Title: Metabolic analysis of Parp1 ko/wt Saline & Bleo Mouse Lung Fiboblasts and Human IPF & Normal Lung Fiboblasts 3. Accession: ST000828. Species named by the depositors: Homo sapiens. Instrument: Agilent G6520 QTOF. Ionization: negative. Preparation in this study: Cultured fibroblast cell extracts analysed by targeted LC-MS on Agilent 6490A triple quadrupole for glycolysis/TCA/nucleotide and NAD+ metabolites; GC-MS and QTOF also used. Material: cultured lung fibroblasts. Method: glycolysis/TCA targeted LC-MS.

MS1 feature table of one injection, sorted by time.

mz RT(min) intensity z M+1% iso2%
160.839 25.48 4.7e2 - - -
325.013 25.48 4.7e2 - - -
116.966 25.49 7.5e2 - - -
310.901 25.51 6.9e2 - - -
1010.016 25.51 4.9e2 - - -
380.904 25.53 8.7e2 - - -
176.984 25.53 5.8e2 - - -
208.069 25.54 6.7e2 - - -
143.106 25.54 6.3e2 - - -
248.041 25.54 4.7e2 - - -
285.102 25.56 9.7e2 - - -
276.932 25.58 1.1e3 - - -
257.818 25.58 5.9e2 - - -
192.955 25.59 6.1e2 - - -
130.085 25.59 5.9e2 - - -
978.977 25.61 7.3e2 - - -
299.004 25.61 6.1e2 - - -
193.053 25.64 8.0e2 - - -
487.290 25.64 5.9e2 - - -
241.215 25.64 5.2e2 - - -
882.023 25.66 5.7e2 - - -
281.244 25.66 5.2e2 - - -
117.004 25.66 4.7e2 - - -
176.046 25.68 1.0e3 - - -
338.895 25.68 7.8e2 - - -
414.874 25.68 4.7e2 - - -
313.905 25.69 9.6e2 - - -
214.914 25.71 5.9e2 - - -
274.878 25.71 5.1e2 - - -
984.005 25.73 1.1e3 - - -
260.918 25.73 1.1e3 - - -
581.958 25.73 6.4e2 - - -
196.901 25.73 5.1e2 - - -
354.958 25.73 5.0e2 - - -
249.040 25.74 1.1e3 - - -
96.970 25.74 6.0e2 - - -
227.202 25.74 4.5e2 - - -
186.973 25.76 6.9e2 - - -
999.013 25.76 5.1e2 - - -
235.179 25.76 4.5e2 - - -
364.888 25.78 6.5e2 - - -
198.999 25.78 5.8e2 - - -
134.895 25.78 5.1e2 - - -
983.231 25.78 4.8e2 - - -
119.135 25.79 9.9e2 - - -
1007.997 25.79 6.5e2 - - -
856.982 25.81 7.1e2 - - -
211.932 25.81 6.1e2 - - -
198.952 25.81 5.1e2 - - -
196.905 25.81 4.8e2 - - -
287.910 25.84 7.7e2 - - -
439.876 25.84 4.9e2 - - -
121.030 25.86 7.5e2 - - -
152.935 25.86 6.8e2 - - -
331.917 25.88 9.1e2 - - -
116.966 25.88 8.8e2 - - -
693.964 25.89 4.7e2 - - -
208.068 25.91 7.7e2 - - -
978.976 25.91 6.4e2 - - -
115.075 25.91 5.7e2 - - -
310.902 25.93 8.9e2 - - -
212.931 25.93 4.7e2 - - -
289.908 25.93 4.6e2 - - -
313.909 25.94 9.5e2 - - -
994.035 25.94 4.5e2 - - -
194.904 25.96 1.1e3 - - -
194.933 25.96 6.2e2 - - -
261.057 25.98 1.0e3 - - -
352.855 25.98 5.6e2 - - -
256.233 25.99 6.4e2 - - -
209.062 25.99 6.4e2 - - -
989.005 25.99 5.2e2 - - -
284.265 26.01 6.8e2 - - -
248.041 26.01 6.1e2 - - -
263.050 26.01 5.0e2 - - -
311.909 26.04 1.0e3 - - -
176.983 26.04 5.6e2 - - -
329.918 26.07 6.6e2 - - -
227.200 26.07 4.9e2 - - -
581.953 26.11 6.1e2 - - -
211.933 26.12 6.3e2 - - -
212.927 26.14 6.3e2 - - -
313.908 26.17 1.0e3 - - -
209.067 26.17 5.3e2 - - -
984.014 26.19 1.0e3 - - -
272.883 26.19 9.7e2 - - -
1005.964 26.19 8.0e2 - - -
152.934 26.19 4.6e2 - - -
194.909 26.24 1.1e3 - - -
241.215 26.24 5.1e2 - - -
354.955 26.26 5.8e2 - - -
338.894 26.27 7.9e2 - - -
214.912 26.29 7.5e2 - - -
337.898 26.31 9.7e2 - - -
487.291 26.31 8.2e2 - - -
193.051 26.31 8.1e2 - - -
253.020 26.31 5.5e2 - - -
94.979 26.31 5.3e2 - - -
116.964 26.31 4.8e2 - - -
137.935 26.31 4.6e2 - - -
